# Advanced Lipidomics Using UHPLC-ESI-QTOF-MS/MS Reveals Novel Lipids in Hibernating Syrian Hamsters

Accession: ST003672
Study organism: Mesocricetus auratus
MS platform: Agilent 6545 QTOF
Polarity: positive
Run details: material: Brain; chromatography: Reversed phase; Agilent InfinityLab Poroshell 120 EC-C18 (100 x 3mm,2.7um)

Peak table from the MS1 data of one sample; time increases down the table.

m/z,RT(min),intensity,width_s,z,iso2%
937.798,13.34,7.7e2,7,-,-
694.691,13.34,6.8e2,22,-,-
818.724,13.34,5.2e2,11,-,-
766.776,13.35,8.6e2,5,1,-
169.967,13.35,4.7e2,5,-,-
926.785,13.35,9.7e2,15,-,-
860.754,13.35,7.3e2,12,-,-
862.833,13.35,6.8e2,3,-,-
226.988,13.35,5.0e2,7,-,-
234.185,13.35,4.5e2,10,-,-
100.076,13.36,6.2e2,14,-,-
754.693,13.37,9.7e2,9,1,-
759.650,13.37,5.0e2,15,-,-
795.719,13.38,1.7e3,12,1,-
739.691,13.38,7.0e2,5,1,-
885.764,13.38,6.5e2,13,-,-
810.801,13.39,4.8e2,12,1,-
429.376,13.39,4.9e2,22,-,-
104.107,13.40,7.3e2,12,-,-
888.848,13.40,5.2e2,5,1,-
905.894,13.40,4.5e2,5,-,-
453.398,13.40,5.3e2,14,-,-
443.347,13.40,4.5e2,2,-,-
432.280,13.42,1.1e3,83,-,-
904.891,13.42,7.8e2,6,-,-
327.001,13.42,4.9e2,46,-,-
780.707,13.42,7.9e2,12,-,-
821.734,13.43,1.6e3,12,1,-
172.115,13.43,5.3e2,27,-,-
285.030,13.43,4.9e2,14,-,-
1005.951,13.43,4.4e2,15,-,-
707.702,13.44,6.6e2,16,-,-
131.162,13.44,5.7e2,33,-,-
239.149,13.45,1.5e3,151,-,-
811.679,13.45,4.8e2,13,-,-
991.829,13.45,5.7e2,10,1,-
242.284,13.45,5.2e2,46,-,-
873.765,13.47,9.4e2,13,-,-
425.367,13.47,4.6e2,56,-,-
325.227,13.47,5.0e2,15,-,-
